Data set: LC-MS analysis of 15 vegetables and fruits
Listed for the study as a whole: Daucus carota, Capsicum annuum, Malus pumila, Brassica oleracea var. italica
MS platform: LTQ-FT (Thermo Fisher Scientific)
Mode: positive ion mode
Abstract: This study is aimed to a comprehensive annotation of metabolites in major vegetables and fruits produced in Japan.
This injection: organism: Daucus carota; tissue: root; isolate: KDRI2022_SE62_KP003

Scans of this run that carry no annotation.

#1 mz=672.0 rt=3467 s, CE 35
228.5; 37.7 / 296.0; 21.4 / 342.7; 24.9 / 415.3; 25.5 / 484.2; 22.7 / 491.6; 40.4 / 501.0; 34.6 / 509.4; 24.7 / 536.0; 33.0 / 549.3; 19.7 / 575.3; 35.8 / 579.4; 37.1 / 614.0; 23.0 / 625.8; 47.6 / 626.6; 31.6 / 635.6; 39.7 / 653.0; 86.8 / 654.3; 100.0

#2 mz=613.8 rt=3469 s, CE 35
253.3; 24.7 / 358.3; 24.1 / 369.5; 26.0 / 435.3; 26.6 / 455.4; 34.4 / 467.2; 36.3 / 473.0; 24.4 / 475.9; 42.0 / 485.2; 43.7 / 503.2; 47.3 / 511.9; 32.2 / 564.2; 100.0 / 568.2; 32.6 / 568.9; 25.9 / 572.8; 52.2 / 594.5; 53.6 / 595.2; 71.8 / 596.3; 42.8

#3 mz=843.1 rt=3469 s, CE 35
265.1; 40.6 / 309.4; 20.2 / 325.3; 36.3 / 367.6; 17.3 / 461.7; 31.0 / 538.9; 24.8 / 648.4; 59.8 / 651.3; 20.3 / 693.3; 41.7 / 705.1; 81.1 / 714.0; 12.8 / 733.5; 34.0 / 797.2; 19.2 / 798.9; 100.0 / 805.2; 11.7 / 812.5; 43.8 / 823.7; 21.3

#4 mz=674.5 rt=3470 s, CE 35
265.1; 74.0 / 310.1; 72.7 / 338.9; 45.2 / 342.4; 92.0 / 349.3; 27.8 / 373.9; 74.0 / 409.0; 55.5 / 499.8; 38.1 / 572.6; 26.2 / 575.0; 35.0 / 583.9; 45.3 / 613.8; 44.1 / 626.4; 30.3 / 638.5; 50.7 / 655.9; 100.0 / 656.6; 58.8 / 664.8; 41.6 / 674.7; 75.0

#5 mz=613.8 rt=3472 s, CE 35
255.3; 16.3 / 357.0; 15.2 / 358.4; 22.4 / 399.2; 16.0 / 433.1; 23.4 / 440.0; 14.9 / 483.2; 16.8 / 533.9; 28.4 / 539.3; 53.3 / 540.3; 24.4 / 551.1; 18.9 / 556.3; 14.2 / 556.9; 15.5 / 560.3; 18.1 / 564.6; 16.1 / 582.2; 86.7 / 595.2; 60.2 / 596.2; 100.0

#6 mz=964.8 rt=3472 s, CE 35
486.1; 87.9 / 530.7; 88.5 / 577.1; 43.7 / 657.2; 100.0 / 797.2; 47.7 / 921.4; 67.7 / 947.3; 51.8

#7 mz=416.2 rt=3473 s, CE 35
126.9; 8.5 / 175.0; 66.7 / 188.9; 21.9 / 213.1; 7.2 / 217.1; 97.1 / 229.9; 10.2 / 230.9; 11.3 / 241.0; 29.2 / 248.0; 30.5 / 248.9; 7.8 / 259.1; 100.0 / 266.1; 21.4 / 345.0; 45.3 / 353.2; 11.8 / 362.9; 45.0 / 397.6; 24.3 / 398.3; 15.3 / 399.2; 6.7

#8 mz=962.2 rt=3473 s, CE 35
338.7; 26.7 / 382.3; 7.4 / 713.6; 46.0 / 768.2; 54.2 / 807.6; 100.0 / 826.0; 44.8 / 944.3; 17.3 / 947.3; 28.7

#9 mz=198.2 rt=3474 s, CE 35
66.8; 16.4 / 68.9; 47.1 / 71.9; 21.2 / 78.9; 23.4 / 80.8; 47.4 / 82.8; 100.0 / 86.0; 23.1 / 92.9; 51.9 / 94.9; 49.6 / 96.9; 78.6 / 99.9; 35.4 / 106.9; 52.2 / 111.0; 43.9 / 114.0; 31.9 / 120.9; 51.8 / 124.9; 29.1 / 127.9; 41.8 / 180.1; 37.7

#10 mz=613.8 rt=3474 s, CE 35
311.3; 44.7 / 342.9; 34.0 / 353.2; 40.6 / 435.3; 57.8 / 451.4; 39.2 / 467.1; 42.0 / 485.0; 32.3 / 497.1; 32.5 / 509.2; 38.8 / 537.7; 36.5 / 539.5; 44.8 / 549.5; 34.4 / 555.1; 41.9 / 564.2; 84.2 / 578.1; 38.9 / 582.2; 39.4 / 595.1; 100.0 / 596.3; 44.5

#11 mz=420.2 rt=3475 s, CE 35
137.1; 8.3 / 153.9; 10.6 / 230.9; 14.2 / 248.4; 12.1 / 249.0; 100.0 / 283.6; 7.1 / 339.2; 11.5 / 353.2; 7.1 / 355.5; 7.2 / 357.0; 56.2 / 371.1; 12.2 / 375.5; 8.4 / 376.5; 12.5 / 377.2; 15.7 / 384.8; 8.9 / 388.9; 12.7 / 401.4; 6.7 / 402.4; 27.6

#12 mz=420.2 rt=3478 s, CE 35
137.0; 13.8 / 154.0; 5.6 / 231.0; 14.1 / 249.0; 100.0 / 284.1; 15.6 / 338.8; 17.5 / 339.5; 7.6 / 353.1; 6.4 / 356.2; 8.2 / 357.2; 49.2 / 370.3; 5.6 / 371.1; 13.1 / 377.2; 6.1 / 384.8; 10.8 / 388.4; 8.0 / 401.6; 19.6 / 402.3; 10.5 / 410.7; 7.8

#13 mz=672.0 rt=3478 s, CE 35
295.4; 29.5 / 395.4; 21.0 / 405.2; 34.5 / 426.9; 72.6 / 499.5; 44.6 / 503.8; 57.9 / 596.1; 66.2 / 598.1; 21.3 / 609.3; 31.8 / 611.6; 28.8 / 625.2; 54.8 / 627.3; 27.7 / 628.9; 59.9 / 630.0; 53.2 / 635.3; 24.1 / 636.1; 52.1 / 647.3; 60.2 / 653.2; 100.0

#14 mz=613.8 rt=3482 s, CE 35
204.8; 14.5 / 299.1; 25.6 / 311.1; 14.7 / 384.1; 15.4 / 413.4; 15.8 / 425.1; 27.9 / 449.5; 22.7 / 451.3; 24.8 / 467.4; 50.8 / 476.2; 35.1 / 490.9; 14.4 / 499.6; 13.5 / 513.5; 13.9 / 570.6; 38.2 / 578.5; 25.1 / 581.0; 16.0 / 595.4; 100.0 / 596.2; 28.1

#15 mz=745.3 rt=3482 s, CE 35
291.2; 40.3 / 299.1; 6.2 / 323.2; 32.7 / 429.3; 39.2 / 445.3; 4.0 / 459.8; 2.8 / 460.5; 3.5 / 461.2; 100.0 / 599.0; 6.5 / 708.5; 2.1 / 726.9; 5.2 / 728.0; 4.4

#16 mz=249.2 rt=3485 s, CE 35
100.8; 7.2 / 114.8; 28.3 / 116.9; 9.9 / 132.8; 3.8 / 173.0; 100.0 / 175.0; 9.1 / 189.1; 5.8 / 191.1; 2.3 / 193.0; 7.6 / 203.1; 5.8 / 205.0; 2.7 / 206.9; 6.0 / 208.0; 2.3 / 213.0; 2.3 / 221.0; 2.7 / 231.1; 19.8

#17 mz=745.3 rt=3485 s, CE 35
259.1; 2.4 / 291.1; 22.1 / 299.0; 4.2 / 307.1; 5.2 / 323.1; 27.4 / 429.3; 27.1 / 445.1; 3.9 / 461.1; 100.0 / 599.0; 2.5 / 709.0; 3.3 / 726.6; 4.2

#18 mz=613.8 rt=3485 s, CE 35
267.2; 19.7 / 273.9; 29.0 / 365.4; 24.7 / 466.6; 27.5 / 479.1; 26.7 / 485.4; 20.5 / 539.5; 23.8 / 564.2; 52.0 / 568.9; 100.0 / 569.7; 38.7 / 570.8; 28.0 / 577.3; 22.2 / 579.3; 29.2 / 582.3; 54.6 / 583.0; 24.8 / 585.6; 20.1 / 594.9; 73.3 / 596.0; 79.7

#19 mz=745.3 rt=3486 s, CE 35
291.1; 27.7 / 292.2; 13.1 / 299.3; 14.2 / 323.0; 31.5 / 324.1; 6.6 / 338.3; 10.8 / 429.3; 39.7 / 430.4; 31.9 / 461.0; 100.0 / 462.2; 95.3 / 584.3; 8.4 / 599.0; 11.4 / 613.6; 8.7 / 699.5; 8.9 / 710.2; 8.9 / 715.4; 11.0 / 718.8; 9.8 / 727.8; 7.8

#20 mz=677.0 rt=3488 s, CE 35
235.2; 100.0 / 290.3; 24.7 / 366.8; 26.8 / 428.4; 94.3 / 475.4; 35.3 / 494.8; 36.3 / 515.9; 46.0 / 572.0; 32.6 / 590.2; 27.1 / 598.0; 66.2 / 603.7; 36.9 / 604.5; 31.0 / 614.0; 54.5 / 631.9; 21.4 / 639.3; 54.5 / 658.3; 68.4 / 659.5; 42.0 / 660.9; 65.4

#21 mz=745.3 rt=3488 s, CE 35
291.2; 24.0 / 299.0; 4.2 / 323.2; 15.4 / 411.1; 2.1 / 428.7; 5.7 / 429.3; 21.7 / 444.1; 2.3 / 445.0; 2.6 / 461.1; 100.0 / 522.2; 2.5 / 581.1; 2.5 / 598.8; 10.7 / 699.9; 3.8 / 718.0; 3.1 / 727.0; 7.4

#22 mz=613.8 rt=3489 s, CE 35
307.2; 19.0 / 358.2; 16.3 / 365.1; 15.7 / 410.1; 11.9 / 435.2; 33.0 / 465.9; 17.9 / 467.1; 25.5 / 484.0; 23.9 / 490.3; 16.2 / 538.5; 23.4 / 557.0; 23.6 / 564.3; 16.7 / 578.4; 12.9 / 582.2; 39.4 / 586.9; 17.3 / 595.3; 100.0 / 596.1; 47.2 / 604.7; 14.2

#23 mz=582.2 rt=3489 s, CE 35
246.9; 4.6 / 274.0; 11.0 / 285.0; 6.0 / 289.1; 7.6 / 307.4; 6.0 / 309.1; 22.9 / 314.2; 4.9 / 404.1; 4.6 / 417.3; 14.4 / 435.3; 75.2 / 436.2; 5.3 / 453.2; 19.6 / 467.1; 4.7 / 489.2; 6.2 / 493.3; 6.3 / 501.3; 5.3 / 507.1; 9.6 / 564.2; 100.0

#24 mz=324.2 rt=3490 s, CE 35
212.0; 2.6 / 268.1; 100.0

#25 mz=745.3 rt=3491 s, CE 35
291.1; 34.1 / 298.9; 9.2 / 323.0; 19.4 / 429.2; 37.6 / 445.1; 2.9 / 460.6; 18.0 / 461.2; 100.0 / 513.3; 3.5 / 582.8; 2.6 / 599.2; 12.4 / 623.8; 2.1 / 656.6; 3.2 / 674.4; 7.0 / 681.0; 3.5 / 713.4; 2.6 / 726.6; 5.0

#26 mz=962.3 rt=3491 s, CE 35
323.1; 4.4 / 339.6; 13.4 / 393.3; 5.8 / 467.8; 50.6 / 468.4; 5.3 / 477.0; 4.1 / 518.6; 18.8 / 606.1; 100.0 / 662.1; 12.3 / 672.2; 6.5 / 726.1; 12.6 / 767.9; 100.0 / 802.1; 4.4 / 859.5; 3.7 / 877.4; 42.4 / 904.7; 11.3 / 930.0; 11.3 / 944.0; 12.6

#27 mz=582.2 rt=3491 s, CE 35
257.2; 19.4 / 274.2; 16.1 / 291.2; 7.6 / 307.3; 8.4 / 309.2; 25.4 / 379.2; 8.7 / 381.0; 7.3 / 402.2; 9.1 / 417.3; 9.8 / 435.2; 100.0 / 453.2; 32.1 / 454.3; 8.6 / 471.2; 20.2 / 489.3; 7.3 / 507.2; 9.7 / 511.3; 7.6 / 546.3; 9.7 / 564.3; 93.9

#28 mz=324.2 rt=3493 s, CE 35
212.0; 3.8 / 268.1; 100.0

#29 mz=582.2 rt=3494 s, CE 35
233.2; 6.7 / 257.0; 6.9 / 274.1; 16.2 / 275.2; 6.7 / 291.2; 7.1 / 309.3; 16.7 / 340.4; 7.0 / 417.2; 10.9 / 435.2; 71.2 / 453.2; 49.1 / 454.3; 10.9 / 489.2; 6.8 / 501.1; 7.2 / 507.3; 10.2 / 545.9; 6.8 / 550.3; 9.3 / 563.5; 13.9 / 564.2; 100.0

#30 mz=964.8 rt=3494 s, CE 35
377.4; 13.1 / 395.5; 25.1 / 467.9; 78.9 / 468.9; 23.4 / 470.4; 31.0 / 532.1; 18.5 / 607.0; 36.7 / 608.0; 31.2 / 649.3; 21.6 / 650.0; 13.6 / 667.7; 12.3 / 768.1; 43.8 / 769.8; 100.0 / 774.3; 30.2 / 875.2; 29.4 / 889.0; 14.0 / 945.8; 22.1 / 947.7; 12.8

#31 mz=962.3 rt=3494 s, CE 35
290.9; 2.6 / 323.2; 6.8 / 339.3; 17.2 / 355.1; 14.9 / 393.3; 17.3 / 468.2; 72.3 / 476.6; 3.0 / 530.7; 9.8 / 593.5; 8.4 / 606.0; 100.0 / 662.0; 6.1 / 768.1; 57.3 / 851.8; 3.6 / 863.6; 3.7 / 898.1; 3.9 / 925.9; 3.2 / 943.5; 2.8

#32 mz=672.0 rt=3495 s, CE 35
268.4; 39.6 / 282.0; 20.1 / 307.3; 21.7 / 350.6; 65.4 / 357.4; 41.4 / 397.4; 23.4 / 475.9; 91.0 / 486.3; 23.4 / 511.3; 22.6 / 543.1; 34.1 / 544.8; 20.1 / 611.2; 25.1 / 619.9; 35.2 / 628.1; 20.9 / 629.5; 31.8 / 636.1; 21.7 / 653.3; 100.0 / 659.8; 67.8

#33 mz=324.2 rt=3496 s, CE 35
212.1; 2.9 / 268.1; 100.0

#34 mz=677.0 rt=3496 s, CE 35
222.8; 40.6 / 286.2; 20.2 / 429.3; 39.0 / 431.2; 33.0 / 432.6; 28.5 / 452.1; 50.1 / 472.1; 21.6 / 475.4; 21.6 / 548.4; 17.8 / 558.0; 60.7 / 587.2; 27.4 / 589.3; 27.2 / 618.5; 21.9 / 623.4; 18.8 / 648.0; 26.7 / 653.3; 34.9 / 658.5; 32.4 / 659.4; 100.0

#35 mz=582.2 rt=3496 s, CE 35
199.1; 5.7 / 274.1; 30.4 / 291.2; 7.1 / 309.1; 24.2 / 325.3; 8.6 / 340.3; 6.0 / 379.4; 6.9 / 400.0; 6.1 / 417.3; 11.1 / 422.1; 10.4 / 435.3; 71.0 / 453.2; 66.1 / 454.3; 7.4 / 489.1; 21.7 / 507.3; 18.0 / 546.1; 13.8 / 549.9; 8.4 / 564.2; 100.0

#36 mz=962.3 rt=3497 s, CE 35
308.3; 9.7 / 338.9; 3.3 / 375.2; 7.6 / 393.1; 23.2 / 403.3; 9.1 / 468.1; 44.8 / 477.0; 17.7 / 606.0; 100.0 / 662.0; 4.6 / 662.6; 4.4 / 768.0; 34.8 / 899.4; 7.1 / 918.1; 4.9 / 919.0; 2.7 / 923.4; 9.1 / 944.0; 5.1 / 944.7; 16.3 / 962.5; 4.8

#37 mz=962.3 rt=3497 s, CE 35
461.2; 5.5 / 468.3; 26.1 / 469.0; 28.4 / 477.0; 13.4 / 606.1; 79.5 / 607.0; 100.0 / 662.4; 10.1 / 677.3; 9.6 / 767.7; 69.0 / 769.0; 49.4 / 781.5; 26.3 / 825.3; 13.3 / 900.9; 16.5 / 909.2; 8.3 / 927.2; 23.9 / 944.6; 12.3

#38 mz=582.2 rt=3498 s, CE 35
257.1; 8.5 / 274.1; 22.5 / 289.2; 6.0 / 309.2; 24.0 / 315.4; 6.1 / 404.3; 6.3 / 417.3; 13.2 / 434.6; 7.1 / 435.3; 49.1 / 443.8; 5.7 / 453.2; 80.6 / 454.2; 6.2 / 507.1; 15.5 / 508.1; 10.2 / 524.2; 8.5 / 550.6; 6.2 / 563.6; 24.0 / 564.2; 100.0

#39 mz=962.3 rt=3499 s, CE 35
308.2; 2.6 / 322.2; 8.1 / 322.8; 4.2 / 339.4; 13.4 / 393.1; 18.0 / 468.2; 32.2 / 530.5; 9.6 / 551.2; 5.0 / 606.0; 100.0 / 658.4; 2.6 / 713.2; 9.7 / 760.3; 13.0 / 768.0; 86.7 / 824.2; 9.2 / 907.1; 59.6 / 943.7; 7.8 / 944.8; 5.5

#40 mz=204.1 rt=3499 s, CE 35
83.8; 5.0 / 84.9; 3.6 / 95.8; 20.9 / 96.9; 6.2 / 113.9; 57.0 / 125.8; 86.1 / 127.0; 9.9 / 137.9; 27.0 / 143.9; 100.0 / 144.9; 13.2 / 150.0; 4.5 / 155.9; 18.9 / 161.9; 8.8 / 162.9; 4.9 / 167.9; 97.3 / 174.0; 3.1 / 175.9; 2.3 / 185.9; 56.3

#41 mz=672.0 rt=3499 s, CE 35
246.6; 100.0 / 316.3; 29.3 / 361.0; 35.3 / 491.3; 63.2 / 492.4; 34.1 / 518.3; 61.9 / 549.8; 70.9 / 557.9; 42.8 / 561.9; 71.0 / 572.1; 36.8 / 579.5; 32.3 / 583.4; 41.1 / 586.4; 61.7 / 610.4; 39.6 / 611.6; 86.5 / 637.0; 51.4 / 653.4; 90.9 / 671.7; 50.7

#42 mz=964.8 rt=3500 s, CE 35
308.4; 24.6 / 323.4; 3.5 / 339.1; 9.9 / 341.2; 18.2 / 468.9; 10.8 / 470.1; 9.9 / 605.7; 8.0 / 607.6; 73.6 / 608.3; 6.8 / 767.9; 14.5 / 769.8; 100.0 / 779.2; 6.8 / 827.1; 5.1 / 889.1; 10.6 / 890.5; 2.9 / 928.2; 9.3 / 950.7; 2.5

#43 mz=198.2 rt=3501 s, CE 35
68.9; 44.7 / 71.9; 20.7 / 80.8; 47.0 / 82.9; 100.0 / 85.9; 22.1 / 92.9; 40.5 / 95.0; 53.4 / 96.9; 88.7 / 99.9; 31.4 / 106.9; 57.7 / 111.0; 32.9 / 113.9; 35.1 / 120.9; 59.5 / 124.9; 16.3 / 127.9; 26.8 / 156.1; 14.7 / 163.1; 16.0 / 180.1; 41.5

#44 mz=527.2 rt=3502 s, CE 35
223.2; 16.3 / 326.5; 11.1 / 349.5; 12.0 / 365.3; 12.2 / 394.0; 22.8 / 395.2; 10.2 / 403.7; 33.3 / 421.2; 16.0 / 453.2; 11.1 / 465.2; 14.6 / 467.4; 12.3 / 481.3; 73.4 / 483.3; 37.9 / 497.5; 10.2 / 505.7; 12.3 / 508.6; 33.9 / 509.5; 100.0 / 510.3; 20.7

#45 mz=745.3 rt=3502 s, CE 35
258.6; 3.3 / 291.1; 18.4 / 295.2; 2.8 / 298.6; 3.5 / 307.2; 3.9 / 323.0; 26.8 / 398.1; 2.9 / 429.2; 24.1 / 461.0; 100.0 / 461.6; 2.8 / 521.0; 2.6 / 576.0; 4.0 / 584.8; 2.4 / 598.9; 7.1 / 688.1; 3.2 / 703.6; 4.6 / 725.8; 2.3 / 727.1; 3.1

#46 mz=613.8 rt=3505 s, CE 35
265.2; 17.6 / 267.3; 22.3 / 323.4; 18.0 / 402.2; 16.6 / 467.1; 24.2 / 537.3; 14.1 / 538.3; 37.6 / 567.3; 24.8 / 568.1; 14.3 / 569.3; 19.5 / 572.2; 25.9 / 573.1; 21.2 / 577.4; 21.2 / 582.2; 25.0 / 592.9; 17.7 / 595.3; 100.0 / 596.4; 38.1 / 597.1; 22.5

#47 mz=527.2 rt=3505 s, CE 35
163.0; 32.4 / 209.1; 28.1 / 293.1; 31.8 / 400.9; 40.8 / 402.3; 28.5 / 407.2; 50.7 / 426.9; 46.0 / 432.6; 63.5 / 435.3; 28.0 / 444.3; 29.4 / 463.0; 100.0 / 464.2; 56.3 / 480.9; 28.4 / 491.0; 33.6 / 508.6; 75.0 / 509.3; 46.6 / 517.8; 57.0 / 520.8; 36.0

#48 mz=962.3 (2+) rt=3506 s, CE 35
322.1; 24.5 / 339.4; 50.3 / 393.0; 30.7 / 468.4; 14.6 / 606.0; 98.1 / 662.3; 50.4 / 740.2; 34.4 / 767.9; 100.0 / 789.8; 12.3 / 800.1; 39.3 / 907.4; 48.0 / 914.6; 61.4 / 917.5; 19.7 / 942.0; 53.9 / 943.8; 76.0 / 944.8; 44.2 / 1068.4; 48.8

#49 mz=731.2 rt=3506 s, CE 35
221.1; 2.5 / 259.0; 2.2 / 291.1; 16.7 / 298.9; 4.0 / 323.1; 15.5 / 429.2; 17.6 / 431.3; 2.1 / 461.1; 100.0 / 466.0; 2.1 / 599.0; 11.1 / 616.6; 2.7 / 713.0; 8.0

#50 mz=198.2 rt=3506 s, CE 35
66.8; 21.8 / 68.9; 52.3 / 71.9; 28.1 / 78.9; 20.1 / 80.9; 61.9 / 82.9; 100.0 / 85.9; 27.2 / 93.0; 47.2 / 94.9; 69.8 / 96.9; 87.8 / 99.8; 42.8 / 106.9; 53.3 / 110.9; 44.7 / 114.0; 44.0 / 120.9; 52.6 / 125.0; 26.1 / 128.0; 33.1 / 180.0; 43.6

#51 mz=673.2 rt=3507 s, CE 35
353.5; 29.6 / 376.1; 38.5 / 471.3; 33.0 / 492.7; 32.2 / 522.2; 76.0 / 553.2; 96.0 / 567.2; 39.9 / 582.0; 39.9 / 583.2; 40.4 / 601.1; 46.8 / 609.4; 52.7 / 610.3; 53.7 / 630.8; 96.3 / 632.6; 100.0 / 637.0; 89.3 / 642.5; 28.9 / 651.3; 99.9 / 654.3; 87.6

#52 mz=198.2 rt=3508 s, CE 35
66.9; 20.0 / 68.9; 55.1 / 71.9; 20.7 / 78.9; 28.9 / 80.9; 48.7 / 82.9; 100.0 / 85.9; 23.5 / 92.9; 57.8 / 94.9; 53.9 / 96.9; 88.5 / 99.9; 31.0 / 106.9; 64.4 / 111.0; 37.4 / 113.9; 39.6 / 120.9; 58.9 / 125.0; 28.7 / 128.0; 27.9 / 180.1; 39.4

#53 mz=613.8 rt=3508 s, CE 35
355.0; 43.8 / 404.3; 21.0 / 415.3; 34.0 / 438.2; 37.5 / 452.2; 21.0 / 453.3; 29.0 / 517.5; 27.1 / 539.3; 22.5 / 540.0; 23.0 / 549.8; 40.1 / 557.1; 20.4 / 576.9; 26.9 / 581.1; 20.4 / 582.4; 32.0 / 583.6; 25.8 / 595.2; 24.3 / 596.1; 100.0 / 598.3; 25.5

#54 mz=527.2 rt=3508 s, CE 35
258.0; 9.4 / 277.2; 6.7 / 283.2; 11.3 / 300.9; 7.8 / 312.3; 7.2 / 339.1; 8.0 / 355.0; 5.1 / 365.4; 10.7 / 424.9; 12.0 / 432.0; 5.1 / 439.6; 13.4 / 467.4; 11.8 / 481.5; 10.5 / 490.9; 9.4 / 504.6; 10.7 / 509.0; 100.0 / 510.4; 18.0 / 512.0; 6.5

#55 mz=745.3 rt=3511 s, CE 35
291.0; 18.9 / 323.2; 23.7 / 429.3; 41.0 / 443.3; 2.7 / 461.1; 100.0 / 575.3; 2.8 / 598.5; 7.9 / 607.3; 11.0 / 609.0; 2.2 / 661.5; 3.6 / 696.0; 2.7 / 701.2; 2.2 / 726.4; 3.0 / 727.3; 3.8

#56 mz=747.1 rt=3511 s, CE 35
291.2; 24.2 / 292.2; 14.1 / 299.3; 9.3 / 323.3; 21.6 / 324.2; 21.1 / 430.1; 36.6 / 449.1; 11.5 / 461.4; 100.0 / 462.4; 53.9 / 463.1; 19.2 / 585.6; 7.3 / 600.6; 15.2 / 601.5; 9.6 / 647.3; 9.0 / 654.0; 6.5 / 701.2; 9.2 / 728.7; 37.4 / 729.4; 12.7

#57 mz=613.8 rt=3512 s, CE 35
208.4; 22.4 / 322.2; 29.9 / 330.3; 23.9 / 383.4; 18.8 / 435.3; 25.3 / 523.2; 33.0 / 539.2; 17.9 / 551.3; 16.8 / 555.5; 26.2 / 561.0; 25.4 / 564.4; 19.2 / 567.7; 23.3 / 577.7; 52.1 / 581.1; 55.0 / 582.2; 100.0 / 594.6; 31.4 / 595.3; 56.5 / 596.5; 26.4

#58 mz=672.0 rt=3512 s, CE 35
267.0; 26.4 / 380.3; 17.0 / 383.4; 22.0 / 465.1; 34.8 / 472.3; 21.9 / 491.3; 17.9 / 524.2; 16.8 / 525.2; 22.5 / 529.1; 21.2 / 592.1; 19.6 / 607.9; 19.6 / 611.3; 16.8 / 625.8; 31.3 / 635.5; 22.5 / 649.9; 29.6 / 653.3; 31.1 / 655.0; 46.4 / 662.4; 100.0

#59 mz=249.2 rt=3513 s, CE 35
100.8; 6.7 / 114.9; 41.9 / 117.0; 11.7 / 133.0; 2.1 / 172.9; 100.0 / 175.0; 9.4 / 189.0; 2.9 / 191.0; 3.4 / 193.0; 3.7 / 203.0; 3.4 / 207.0; 2.8 / 213.0; 3.5 / 221.2; 2.6 / 231.0; 18.5

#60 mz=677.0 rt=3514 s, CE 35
276.0; 44.6 / 295.0; 28.9 / 430.0; 87.8 / 457.2; 57.7 / 482.2; 33.8 / 503.5; 64.3 / 526.9; 48.2 / 547.0; 39.7 / 577.4; 45.8 / 578.2; 40.9 / 580.3; 37.3 / 583.1; 50.7 / 592.3; 59.0 / 633.6; 46.9 / 658.4; 81.2 / 659.3; 82.5 / 660.1; 28.2 / 677.1; 100.0
